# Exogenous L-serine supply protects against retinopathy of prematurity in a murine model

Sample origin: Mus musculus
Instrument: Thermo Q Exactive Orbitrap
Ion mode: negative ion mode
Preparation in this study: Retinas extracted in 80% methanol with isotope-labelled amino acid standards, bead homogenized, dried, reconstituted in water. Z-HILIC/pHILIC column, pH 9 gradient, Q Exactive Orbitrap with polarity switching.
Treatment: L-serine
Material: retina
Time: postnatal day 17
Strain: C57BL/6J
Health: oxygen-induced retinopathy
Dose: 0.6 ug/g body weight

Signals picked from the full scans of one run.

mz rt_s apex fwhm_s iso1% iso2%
93.9716 678 1.8e5 8 - -
124.0808 678 1.4e5 10 - -
146.0443 680 2.1e7 16 5 1
126.0016 680 7.2e6 22 - -
128.0338 680 2.3e6 16 4 -
102.0547 680 2.1e6 16 - -
152.0582 680 1.9e5 17 - -
123.9806 682 1.4e6 11 3 5
146.0123 682 1.7e5 13 - -
146.0757 682 1.3e5 18 - -
499.0501 683 3.0e6 18 - -
171.0049 683 9.8e5 16 3 -
296.0198 683 3.1e5 14 - -
229.0105 683 2.6e5 29 - -
613.1387 683 1.1e5 7 - -
354.0252 683 1.1e5 17 - -
124.0057 684 1.6e8 22 0 -
249.0208 684 9.3e6 21 - -
749.0796 684 5.8e5 17 20 26
501.0457 684 4.8e5 18 - -
146.0770 684 1.3e5 15 - -
127.0051 684 1.2e5 22 - -
167.9956 684 1.2e5 18 - -
80.9639 684 1.2e5 21 - -
79.9560 685 7.1e6 22 - -
132.0287 685 6.6e6 16 3 1
125.0092 685 3.1e6 22 - -
624.0646 685 9.5e5 18 13 23
149.9851 685 4.9e5 19 - -
81.9518 685 3.1e5 19 - -
874.0936 685 2.8e5 17 34 40
93.9717 685 2.4e5 12 - -
999.1078 685 1.2e5 16 - -
251.0166 687 7.1e5 21 6 -
374.0354 687 2.7e5 18 - -
106.9795 687 2.7e5 21 - -
125.0053 688 8.9e5 22 - -
251.0248 688 1.1e5 21 - -
250.0241 689 3.3e5 22 - -
271.0029 689 2.3e5 25 - -
106.0397 690 1.6e6 15 5 -
124.0310 690 9.9e5 11 - -
123.9811 690 9.8e5 11 - -
125.0030 690 3.6e5 23 - -
236.9866 690 1.6e5 19 - -
131.0348 690 1.6e5 15 - -
145.0505 690 1.1e5 19 - -
132.0552 690 1.1e5 19 - -
124.0309 692 9.3e5 14 - -
210.0271 692 2.1e5 12 - -
335.0420 692 1.0e5 9 - -
88.0391 693 5.8e5 16 - -
78.9578 693 2.5e5 14 - -
137.0392 693 1.6e5 15 - -
118.0496 694 4.2e5 12 4 -
81.9521 694 1.7e5 9 - -
565.0466 695 1.1e6 12 15 4
123.9814 695 5.2e5 8 - -
347.0386 695 2.4e5 13 13 -
282.0190 695 1.3e5 8 21 -
273.0369 697 1.1e5 15 - -
133.0408 697 1.1e5 16 - -
426.0209 698 1.7e5 15 11 -
107.0349 699 5.0e5 5 3 25
239.0330 699 2.6e5 14 - -
253.0487 699 1.5e5 14 12 -
71.0126 701 1.5e5 8 - -
133.0126 702 1.2e7 40 4 1
115.0023 702 1.3e6 26 3 1
130.0495 703 3.7e5 11 6 -
160.0600 706 4.6e5 11 5 -
410.1259 707 1.6e5 11 13 7
285.1113 707 1.6e5 12 9 5
71.0126 707 1.1e5 13 - -
101.0230 709 4.8e5 11 3 -
222.0969 709 4.3e5 11 8 -
73.0282 709 1.3e5 10 - -
399.1177 716 3.4e5 7 12 3
274.1032 717 1.3e6 11 9 1
203.0659 717 3.9e5 12 6 -
185.0553 717 2.5e5 10 6 -
229.0105 717 2.1e5 12 5 -
88.0390 724 1.5e7 12 3 -
130.0606 724 5.3e6 11 3 -
112.0502 725 3.1e5 11 3 -
88.0537 726 1.3e5 5 - -
145.0603 728 2.1e7 10 5 -
127.0498 728 1.9e6 10 3 -
128.0338 728 1.0e6 10 3 4
259.0212 728 7.1e5 13 6 2
322.0433 728 2.9e5 11 10 -
131.0447 729 8.7e5 9 3 5
229.0816 730 4.0e5 8 8 -
116.9330 730 1.1e5 457 - -
194.8671 732 1.5e5 69 - -
243.0374 733 1.4e5 6 - -
196.8653 733 1.3e5 69 - -
135.0284 734 2.9e5 6 3 -
560.1391 734 1.6e5 10 25 -
296.0069 734 1.5e5 22 9 -
402.9935 735 2.6e5 10 10 -
314.0175 735 1.2e5 14 10 -
96.9507 737 1.1e5 7 - -
166.0276 738 4.0e5 11 3 4
108.0110 738 1.3e5 11 - -
333.0580 738 1.2e5 13 11 -
289.0318 740 2.7e5 12 - -
96.9854 740 1.5e5 16 - -
96.9681 741 1.5e7 19 0 1
78.9577 741 1.0e7 20 - -
158.9238 741 2.4e5 13 - -
194.9450 742 3.6e6 13 0 1
176.9344 742 3.0e6 13 0 1
292.9222 742 4.3e5 12 - -
414.8445 742 2.6e5 10 4 3
334.8783 744 2.4e5 15 5 4
512.8214 744 1.5e5 12 - -
428.0250 744 1.2e5 10 12 -
78.9703 744 1.1e5 5 - -
154.0607 745 4.3e5 30 4 -
487.0986 745 2.1e5 10 15 -
194.9357 745 1.5e5 15 - -
163.0719 745 1.4e5 32 - -
168.9892 746 2.1e5 9 2 -
78.9705 746 1.1e5 13 - -
473.0800 748 1.1e5 11 20 -
303.0822 750 7.3e6 9 11 1
285.0716 750 3.2e6 9 10 1
401.0586 750 1.8e6 12 10 2
151.0366 750 3.2e5 8 9 -
401.0498 752 1.2e6 11 9 4
128.0338 752 2.3e5 12 4 66
482.1008 753 1.7e5 12 15 9
171.0049 754 1.2e6 10 2 -
318.0946 754 4.2e5 10 9 2
256.0943 754 3.3e5 10 8 -
197.0206 754 2.6e5 10 5 -
354.0712 754 2.3e5 8 8 -
362.0493 758 3.0e6 11 10 1
289.0665 758 3.6e5 8 11 -
271.0560 758 2.0e5 7 9 -
196.8934 758 1.8e5 27 - -
165.0390 760 3.6e5 16 5 -
209.0289 760 1.8e5 16 6 -
104.0339 761 6.0e5 11 2 -
174.0393 761 1.2e5 5 - -
254.9120 763 9.0e5 11 - -
236.9014 763 5.4e5 12 - -
74.0234 764 2.3e6 11 1 -
174.9454 764 1.1e6 9 - -
311.1674 764 4.0e5 11 16 5
325.1830 764 3.3e5 12 18 4
332.0198 764 2.9e5 8 8 4
234.9123 764 2.5e5 9 - -
339.1986 764 2.3e5 14 20 4
314.8788 764 2.0e5 11 - -
252.9230 764 1.6e5 9 - -
297.1517 764 1.6e5 12 15 -
147.0284 764 1.4e5 12 - -
191.0182 764 1.4e5 15 6 -
88.9867 764 1.1e5 12 - -
146.0444 765 2.5e5 9 5 -
356.9980 765 2.2e5 6 6 -
259.0212 766 1.2e6 8 6 1
184.9842 766 1.4e5 6 - -
275.0872 769 1.9e6 10 9 1
401.0494 769 3.9e5 8 9 5
356.9885 769 3.3e5 8 6 4
194.9354 769 3.0e5 14 - -
174.9359 770 9.0e5 14 - -
373.0545 770 2.0e5 8 10 -
96.9412 770 1.7e5 11 - -
254.9025 770 1.1e5 14 - -
445.0518 772 6.4e5 10 10 2
96.9754 772 1.2e5 7 - -
214.0471 773 2.0e6 10 4 1
96.9586 775 1.6e7 12 0 5
194.9260 775 3.6e6 10 0 8
216.9080 775 1.1e5 8 - -
165.0390 782 1.5e5 38 - -
106.0396 783 1.6e6 18 3 -
107.0349 783 5.8e5 18 - -
88.9867 783 5.5e5 11 1 -
109.0393 783 1.8e5 16 4 -
83.0238 783 1.5e5 16 - -
132.0552 783 1.4e5 17 6 -
131.0348 783 1.2e5 14 5 -
145.0504 783 1.2e5 16 7 -
259.0212 784 4.0e5 11 5 2
241.0105 784 1.4e5 10 6 -
140.0102 786 6.9e6 14 1 1
78.9577 786 3.5e6 17 - -
281.0297 786 3.2e5 11 4 -
237.9874 787 1.9e5 16 - -
386.0323 787 1.8e5 10 7 7
217.9877 787 1.3e5 25 - -
173.0077 789 1.2e6 10 5 1
131.0811 789 7.3e5 10 4 -
174.0869 789 4.5e5 10 5 -
247.0559 789 1.4e5 10 10 -
129.0178 790 7.0e5 10 4 -
85.0282 790 3.4e5 11 3 -
111.0074 790 1.5e5 10 - -
102.0546 793 2.5e6 11 4 -
336.0148 793 5.8e5 11 7 3
124.0059 794 7.3e5 27 - -
262.0557 797 1.5e5 10 10 -
261.0717 798 3.0e5 9 9 -
425.0794 802 3.7e5 8 12 7
604.0688 804 1.6e5 9 18 6
579.0260 806 3.2e5 8 16 4
174.9455 807 3.2e5 15 - -
234.9124 807 1.2e5 13 - -
114.9349 808 2.3e5 9 - -
172.9565 808 1.5e5 20 - -
194.9044 808 1.3e5 24 - -
205.0340 810 2.6e5 8 7 3
116.9271 810 1.7e5 16 - -
175.0233 811 9.7e5 7 5 1
157.0128 811 3.0e5 7 5 -
244.0579 817 5.7e5 19 5 1
182.0573 818 8.7e5 22 5 -
611.1433 819 3.7e6 8 20 5
305.0674 819 1.2e6 8 21 -
111.0073 825 1.3e6 39 4 1
191.0182 826 1.3e7 39 6 1
179.0547 826 3.1e6 10 0 1
173.0077 826 2.1e5 22 6 -
161.0440 826 1.9e5 10 6 -
180.0580 826 1.6e5 10 17 -
87.0075 826 1.3e5 11 - -
277.0318 826 1.3e5 8 7 -
367.1041 826 1.2e5 6 13 -
225.0980 827 1.1e6 9 8 -
124.0059 827 4.6e5 61 1 2
174.9455 827 2.5e5 104 - -
442.0157 827 2.2e5 13 11 -
241.0582 827 1.3e5 16 6 -
96.9588 827 1.2e5 31 - -
221.0588 830 2.2e5 13 7 5
114.9349 835 2.0e5 64 - -
106.0396 844 8.6e5 44 - -
107.0349 844 2.9e5 16 - -
129.0179 861 1.7e5 10 4 -
116.9271 871 1.3e6 85 - -
117.9273 873 1.3e5 84 7 -
112.0502 879 2.6e5 252 - -
230.5285 889 5.1e5 8 2 -
462.0656 890 3.3e5 8 14 2
535.0832 890 2.6e5 11 9 -
112.9358 897 9.8e5 10 - -
195.9044 911 1.5e5 73 9 -
194.9044 913 1.1e6 77 - -
232.9234 926 1.5e5 36 - -
196.9929 926 1.4e5 37 4 6
172.9565 928 1.4e6 39 - -
154.9459 928 7.1e5 39 - -
173.9561 928 1.1e5 39 - -
320.0610 936 1.3e7 11 12 2
302.0506 936 7.0e6 11 11 1
240.0502 936 2.1e6 11 10 1
110.0234 936 1.0e6 11 4 -
216.0501 936 3.6e5 10 8 -
159.5261 936 2.5e5 10 12 -
284.0401 936 2.3e5 11 14 -
641.1305 936 2.3e5 7 24 6
128.0339 936 1.9e5 11 5 -
196.0601 936 1.5e5 11 7 -
149.9930 936 1.1e5 372 7 -
419.9863 938 3.5e5 10 13 4
663.1127 938 1.6e5 9 23 7
172.0601 938 1.5e5 9 11 -
342.0429 941 3.4e5 15 11 -
124.0060 967 1.8e5 50 - -
106.0396 979 6.8e5 126 - -
174.9533 980 1.0e5 47 - -
173.9561 982 1.6e5 47 14 -
172.9565 985 1.9e6 47 - -
154.9459 985 1.0e6 47 - -
232.9234 985 2.6e5 43 - -
166.9823 985 2.2e5 51 - -
196.9929 986 1.9e5 47 - -
107.0349 991 2.4e5 126 - -
191.0184 997 1.6e6 38 - -
311.1675 998 5.7e5 44 17 4
297.1518 998 2.2e5 44 - -
238.8904 1000 1.5e7 15 0 2
316.8678 1000 1.1e6 9 - -
158.9239 1000 6.1e5 15 - -
325.1831 1000 5.2e5 44 17 -
298.8572 1000 3.2e5 9 - -
394.8450 1000 2.7e5 15 8 5
376.8346 1000 1.7e5 12 9 8
478.7894 1000 1.6e5 9 - -
260.8725 1001 6.0e5 21 - -
339.1986 1001 3.6e5 44 20 2
118.9408 1001 2.3e5 15 - -
96.9587 1007 5.5e5 21 - -
78.9578 1007 2.9e5 33 - -
111.0074 1008 1.4e5 37 5 -
174.9455 1009 5.3e5 18 - -
234.9125 1011 2.3e5 21 - -
252.9230 1011 2.0e5 22 - -
76.9687 1042 6.7e5 252 - -
124.0059 1074 1.1e5 120 - -
114.9349 1089 2.1e5 468 - -
166.9823 1095 3.8e5 268 - -
196.9929 1095 3.6e5 251 - -
173.9560 1107 2.5e5 269 - -
95.9788 1111 1.7e5 314 - -
76.9687 1112 8.4e5 255 - -
155.9454 1119 1.2e5 271 - -
172.9564 1120 2.7e6 277 - -
154.9459 1120 1.4e6 273 - -
174.9533 1122 1.5e5 269 - -
116.9271 1165 1.5e6 107 - -
117.9272 1165 1.5e5 91 - -
272.8820 1172 1.1e5 98 - -
195.9044 1173 1.8e5 95 - -
194.9044 1176 1.3e6 106 - -
292.8903 1186 1.1e5 140 - -
238.8904 1186 1.1e5 26 - -
194.9384 1191 1.2e5 266 - -
90.9701 1219 1.1e5 367 - -
131.0812 1230 1.4e5 22 5 -
232.9234 1231 4.2e5 268 - -
228.9306 1287 1.3e5 46 4 -
162.9586 1288 1.6e5 53 - -
204.9119 1298 1.0e5 11 - -
107.0349 1309 1.9e5 47 - -
160.9479 1312 7.7e5 61 - -
236.8599 1313 8.2e5 15 2 20
198.9039 1313 4.5e5 15 2 12
154.9140 1313 2.4e5 13 - -
116.9581 1315 2.7e6 56 1 7
358.7982 1315 1.3e5 15 - -
95.9843 1316 7.0e5 46 - -
276.8524 1316 5.1e5 14 2 17
72.9684 1316 3.7e5 55 - -
220.8859 1318 2.8e6 33 - -
206.9100 1324 3.5e5 22 - -
156.9506 1324 3.5e5 19 - -
262.8767 1324 2.4e5 25 - -
100.9842 1325 2.0e6 24 1 -
432.8144 1325 6.9e5 15 5 13
206.9485 1325 4.1e5 12 - -
288.8945 1325 2.0e5 16 5 7
140.9382 1325 1.1e5 32 - -
162.9585 1327 8.6e6 15 1 1
228.9306 1327 5.1e6 12 2 1
244.9046 1327 4.6e6 18 2 7
178.9326 1327 3.1e6 22 1 6
122.9661 1327 3.1e6 18 1 1
188.9379 1327 3.1e6 15 2 1
310.8764 1327 2.6e6 15 3 6
350.8688 1327 1.6e6 12 3 6
294.9024 1327 1.3e6 11 4 2
268.9232 1327 1.2e6 11 3 2
334.8949 1327 1.1e6 11 4 2
416.8405 1327 1.0e6 11 4 6
366.8426 1327 1.0e6 16 4 14
184.9666 1327 7.2e5 15 2 -
166.9560 1327 7.2e5 19 2 -
400.8666 1327 4.9e5 11 5 3
284.8971 1327 4.4e5 15 3 8
456.8331 1327 3.3e5 11 5 6
144.9740 1327 3.1e5 22 - -
472.8070 1327 2.9e5 12 7 15
96.9870 1327 2.6e5 15 - -
200.9405 1327 2.3e5 22 - -
522.8050 1327 1.7e5 10 - -
538.7790 1327 1.7e5 12 7 15
440.8590 1327 1.4e5 11 - -
488.7811 1327 1.4e5 16 - -
202.9512 1327 1.3e5 12 - -
272.9206 1327 1.3e5 12 - -
355.8715 1327 1.1e5 8 - -
204.9118 1328 5.8e6 22 2 1
326.8503 1328 1.4e6 22 3 13
140.9767 1328 1.2e6 15 1 1
80.0105 1328 2.9e5 15 - -
138.9400 1332 2.0e6 32 1 -
260.8785 1332 1.9e6 25 2 -
382.8168 1332 3.1e5 25 - -
448.7884 1332 2.8e5 21 - -
304.8684 1332 1.3e5 26 - -
182.9299 1333 9.7e5 36 - -
342.8241 1333 5.0e5 28 3 20
139.9741 1333 3.9e5 34 - -
464.7623 1333 1.1e5 26 - -
194.9065 1334 2.4e5 32 - -
222.8840 1336 3.6e5 33 - -
236.8599 1339 5.4e5 20 - -
145.0968 1346 1.1e6 23 5 -
153.1109 1349 1.2e5 20 - -
131.0811 1358 1.9e5 20 5 -
173.1029 1360 6.6e5 22 5 -
183.1112 1361 1.9e5 22 - -
114.9349 1395 1.4e5 13 3 -
114.9349 1409 1.4e5 19 - -
114.9349 1429 1.4e5 10 3 -
114.9349 1441 1.5e5 160 - -
116.9271 1451 1.6e5 90 - -
194.9044 1516 1.3e5 245 - -
114.9349 1599 1.4e5 45 - -
114.9349 1658 1.2e5 5 - -
114.9349 1666 1.1e5 14 - -
114.9348 1676 1.0e5 5 - -
114.9349 1684 1.1e5 22 - -
114.9348 1705 1.1e5 11 - -
114.9348 1719 1.1e5 8 - -
